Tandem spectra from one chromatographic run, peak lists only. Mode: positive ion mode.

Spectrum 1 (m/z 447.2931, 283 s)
96.081 11
149.012 12
218.955 11
234.055 11
241.083 10
255.007 12
268.964 10
286.913 10
320.902 10
447.295 100

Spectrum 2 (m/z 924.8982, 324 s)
91.051 5
428.843 6
624.238 6
711.185 6
789.976 10
919.748 6
922.012 100
922.145 7
923.015 38
923.180 6

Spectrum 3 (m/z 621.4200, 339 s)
206.941 11
258.032 10
274.152 10
331.142 10
344.204 14
356.985 13
445.807 13
525.025 10
526.872 10
621.416 100

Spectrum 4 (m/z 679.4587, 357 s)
118.995 10
164.922 12
353.164 12
377.979 10
447.963 10
462.741 11
497.023 13
529.018 11
621.098 12
679.460 100

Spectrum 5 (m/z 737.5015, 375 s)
149.860 6
152.120 7
183.900 8
184.075 9
188.875 8
287.091 7
389.046 7
541.120 8
635.051 7
737.502 100

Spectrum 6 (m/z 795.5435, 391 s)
118.095 10
142.948 10
235.178 11
292.023 13
407.291 10
439.851 11
549.043 10
638.965 12
641.062 11
795.540 100

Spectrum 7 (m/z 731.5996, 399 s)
99.987 12
184.073 100
189.088 10
257.161 11
364.999 10
431.218 11
463.028 12
523.169 11
531.885 10
728.272 11

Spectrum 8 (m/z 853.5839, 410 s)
101.056 13
120.968 16
175.135 12
251.181 13
357.255 14
504.363 15
735.311 13
775.862 15
851.518 13
853.583 100

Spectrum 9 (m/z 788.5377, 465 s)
87.050 11
184.073 100
203.124 24
354.286 11
357.229 12
603.536 15
617.205 11
651.532 12
786.606 48
786.684 10

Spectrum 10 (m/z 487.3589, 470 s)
101.062 10
113.134 13
117.071 10
163.104 10
306.997 13
325.993 9
344.012 10
353.115 11
485.822 9
487.360 100

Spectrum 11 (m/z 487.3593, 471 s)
188.080 6
207.104 6
215.903 5
262.934 6
274.014 8
332.003 6
371.170 6
478.685 6
482.367 6
487.359 100

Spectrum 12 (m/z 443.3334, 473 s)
145.103 12
155.071 12
173.103 18
175.004 11
194.101 10
336.011 12
359.178 11
363.224 12
404.320 14
443.334 100

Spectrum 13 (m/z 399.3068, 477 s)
81.073 13
105.071 19
125.067 16
159.996 15
185.010 13
296.294 25
297.059 15
343.220 14
382.332 16
399.309 100

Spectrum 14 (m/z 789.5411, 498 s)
85.101 9
120.964 9
140.916 11
164.006 9
184.073 100
603.530 36
604.541 19
605.767 10
651.531 19
786.609 17

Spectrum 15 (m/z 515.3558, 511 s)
115.035 11
192.109 10
244.966 17
311.037 10
377.280 14
450.137 10
479.320 18
513.358 15
513.412 11
515.354 100

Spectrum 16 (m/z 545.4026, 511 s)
98.990 11
140.148 12
142.934 11
233.037 10
263.173 10
272.234 11
396.983 10
467.156 10
528.479 10
545.402 100

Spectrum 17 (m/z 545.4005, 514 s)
175.001 12
216.977 16
234.852 18
290.229 12
321.144 20
336.951 13
363.220 13
371.239 14
375.086 13
545.401 100

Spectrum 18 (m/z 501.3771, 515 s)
119.082 13
133.076 13
185.007 13
204.185 12
321.654 11
392.229 11
425.294 11
442.218 14
445.296 15
501.375 100

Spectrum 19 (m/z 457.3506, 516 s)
111.047 11
121.073 11
123.083 13
158.995 9
177.120 10
184.883 9
199.118 10
342.315 10
354.219 8
457.348 100

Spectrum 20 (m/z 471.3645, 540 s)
107.072 10
147.116 13
153.090 9
213.053 14
237.088 12
335.290 12
359.250 11
368.925 12
369.128 9
471.366 100

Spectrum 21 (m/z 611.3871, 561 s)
87.044 19
133.082 11
145.093 11
177.122 11
229.137 11
261.171 15
417.131 11
566.166 11
608.888 11
611.385 100

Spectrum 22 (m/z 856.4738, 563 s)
146.981 17
177.119 17
283.014 16
305.981 100
307.004 17
551.513 24
651.538 20
673.507 18
803.404 16
856.471 18

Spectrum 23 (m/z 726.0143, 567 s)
108.084 31
175.131 24
184.073 28
244.160 20
265.259 20
339.288 100
390.274 40
391.275 28
560.871 20
587.537 24

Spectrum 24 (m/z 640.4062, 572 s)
87.046 17
203.123 27
229.144 16
243.295 20
255.163 16
261.170 23
287.685 17
288.032 17
429.008 16
640.408 100

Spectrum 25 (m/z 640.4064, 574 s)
87.044 36
161.079 17
199.073 17
200.122 18
203.126 29
261.164 22
287.178 21
319.199 22
466.713 17
640.407 100

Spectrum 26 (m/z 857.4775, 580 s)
117.056 12
207.996 12
283.021 14
284.813 12
305.982 100
306.975 17
388.318 12
504.354 12
697.464 11
857.485 18

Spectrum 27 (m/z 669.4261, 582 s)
87.042 21
227.804 15
229.160 18
262.177 14
300.298 17
482.397 18
483.370 24
600.440 14
653.454 23
669.426 100

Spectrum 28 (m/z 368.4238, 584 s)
85.099 9
91.055 9
187.884 9
210.182 8
218.905 8
324.369 8
325.336 8
349.319 8
354.716 11
368.427 100

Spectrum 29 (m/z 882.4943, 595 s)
129.089 12
158.987 13
181.948 14
217.108 22
303.982 13
305.980 100
306.978 14
308.990 12
484.286 12
882.494 37

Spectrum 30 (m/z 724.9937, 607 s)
87.042 75
145.090 35
175.130 28
200.123 100
203.126 63
229.141 46
258.166 46
339.292 39
390.265 31
685.436 82

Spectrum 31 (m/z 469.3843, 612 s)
110.102 10
138.059 8
182.063 8
191.176 8
214.987 9
270.233 8
335.230 8
346.786 10
403.392 8
469.384 100

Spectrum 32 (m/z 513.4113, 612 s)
205.958 13
256.300 11
275.087 10
290.808 12
316.802 11
359.791 13
379.328 14
427.041 12
430.392 11
513.413 100

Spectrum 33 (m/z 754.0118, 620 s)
87.043 89
97.063 52
146.982 44
157.124 42
200.120 100
203.127 43
392.293 50
613.555 53
697.474 44
754.009 72

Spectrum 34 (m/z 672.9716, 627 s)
87.047 55
130.971 43
157.123 52
175.137 45
206.140 100
233.177 50
407.248 47
533.321 58
554.891 53
670.626 65

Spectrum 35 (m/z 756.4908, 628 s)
115.082 12
184.073 100
200.126 12
203.127 15
217.038 12
306.152 12
613.665 12
697.486 16
754.514 14
756.491 50

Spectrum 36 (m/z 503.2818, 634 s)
109.100 15
307.969 18
317.096 15
361.188 16
369.146 15
457.269 20
459.280 20
501.364 38
501.504 16
503.284 100

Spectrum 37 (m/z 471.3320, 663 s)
130.060 14
133.102 13
187.022 12
192.022 15
218.993 12
255.316 16
357.215 14
415.286 15
469.393 14
471.330 100

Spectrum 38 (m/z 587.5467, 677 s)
146.909 10
148.981 14
158.962 13
184.877 8
184.899 10
215.145 10
216.921 15
350.837 11
429.280 8
587.544 100

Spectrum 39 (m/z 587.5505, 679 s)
90.981 10
132.985 11
158.966 11
175.136 9
191.026 11
216.921 9
283.296 12
395.473 9
447.326 12
587.550 100

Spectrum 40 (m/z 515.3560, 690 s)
121.014 16
139.117 13
197.989 13
222.974 15
226.945 13
231.063 13
239.094 16
470.315 14
513.331 16
515.358 100

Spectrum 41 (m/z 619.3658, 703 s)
87.043 14
101.072 13
158.965 13
210.990 12
216.921 16
217.803 12
308.811 12
385.229 14
414.982 14
619.364 100

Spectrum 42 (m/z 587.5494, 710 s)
111.120 15
162.052 12
200.866 12
202.996 12
216.922 13
226.957 13
316.198 13
455.110 12
501.260 13
587.549 100

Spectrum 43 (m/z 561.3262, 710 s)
98.921 19
140.042 19
154.097 24
282.272 23
327.225 19
389.172 19
516.323 25
559.379 63
559.514 100
561.322 77

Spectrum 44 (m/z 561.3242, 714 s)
114.131 13
142.939 13
158.965 18
165.080 14
176.061 14
255.224 12
515.314 36
559.380 68
559.514 100
561.329 77

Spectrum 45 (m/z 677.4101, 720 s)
157.118 15
159.976 15
185.121 14
200.985 14
222.971 16
226.999 14
230.985 14
412.338 14
495.284 15
677.410 100

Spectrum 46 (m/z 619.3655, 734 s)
87.041 18
107.964 20
216.923 25
284.262 18
287.165 19
441.223 20
446.714 17
573.344 22
616.573 20
619.362 100

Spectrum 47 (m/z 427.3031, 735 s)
113.022 15
158.963 36
176.060 16
198.992 16
218.843 14
220.956 16
311.314 14
328.975 14
425.388 15
427.304 100

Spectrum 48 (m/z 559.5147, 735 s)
158.964 12
226.951 19
229.223 12
240.907 13
286.748 14
305.126 13
330.853 14
431.073 14
515.320 15
559.514 100

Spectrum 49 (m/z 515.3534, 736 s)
182.891 13
184.889 13
233.088 14
251.010 14
257.262 16
283.261 13
290.961 13
473.423 13
500.286 15
515.352 100

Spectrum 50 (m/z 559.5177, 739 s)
120.985 18
158.961 26
170.962 17
216.918 28
284.813 27
387.945 22
391.351 18
392.914 16
557.445 16
559.514 100

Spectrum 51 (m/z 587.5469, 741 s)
216.926 19
218.917 13
220.915 15
226.953 19
229.013 14
246.028 13
249.140 13
326.999 13
518.320 13
587.545 100

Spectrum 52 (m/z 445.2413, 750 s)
147.995 10
148.087 10
161.099 9
175.965 9
216.923 13
399.234 27
400.126 10
400.232 14
443.333 16
445.240 100

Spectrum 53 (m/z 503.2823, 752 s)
107.972 13
183.055 13
343.342 14
361.072 14
375.325 13
386.186 14
457.280 43
501.332 21
501.377 14
503.284 100

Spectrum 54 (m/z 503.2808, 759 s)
82.941 11
135.003 14
159.035 13
216.922 11
228.943 12
367.986 13
431.251 13
457.294 21
501.335 16
503.282 100

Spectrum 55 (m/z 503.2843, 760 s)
162.055 15
184.886 18
208.945 14
351.289 12
386.233 15
436.975 13
437.199 13
451.049 17
457.272 26
503.279 100

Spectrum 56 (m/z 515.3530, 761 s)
175.963 15
184.888 15
256.260 23
283.255 19
312.944 14
345.233 14
469.318 27
513.417 14
513.497 22
515.356 100

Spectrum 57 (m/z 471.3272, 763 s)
164.937 10
206.892 11
221.007 10
222.878 11
335.169 12
343.223 11
385.225 11
431.296 10
469.370 13
471.327 100

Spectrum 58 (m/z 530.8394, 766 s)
138.871 19
158.966 18
218.085 15
226.953 100
274.093 14
363.179 15
427.256 14
477.998 15
487.434 21
529.311 16

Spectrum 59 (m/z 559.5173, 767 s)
90.975 13
126.863 13
134.030 14
135.007 15
226.949 20
359.213 12
457.281 13
515.317 18
515.415 13
559.517 100

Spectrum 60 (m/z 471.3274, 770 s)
107.966 12
121.016 19
140.973 15
149.022 13
209.154 14
274.142 15
303.123 18
457.551 16
469.655 20
471.326 100

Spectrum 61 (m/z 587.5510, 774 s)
90.977 14
175.131 15
216.925 13
222.975 13
233.202 13
323.945 14
381.060 15
531.429 13
560.263 13
587.550 100

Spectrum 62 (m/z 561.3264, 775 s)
176.071 16
216.918 17
218.917 23
218.949 13
457.395 14
515.319 30
516.325 15
559.381 100
559.518 63
561.323 67

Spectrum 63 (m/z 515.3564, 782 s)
142.958 12
172.915 13
241.046 21
256.271 36
257.274 13
270.238 15
283.264 21
363.786 19
380.967 12
515.362 100

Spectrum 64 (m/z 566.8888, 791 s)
90.976 25
120.986 11
149.086 12
158.963 56
160.964 12
162.057 12
226.952 100
242.942 11
309.336 11
563.871 12

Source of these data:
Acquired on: maXis
This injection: method: extraction methanol-water (1:1); C18 positive ESI; run type: blank
Title: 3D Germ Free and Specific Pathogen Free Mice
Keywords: mouse
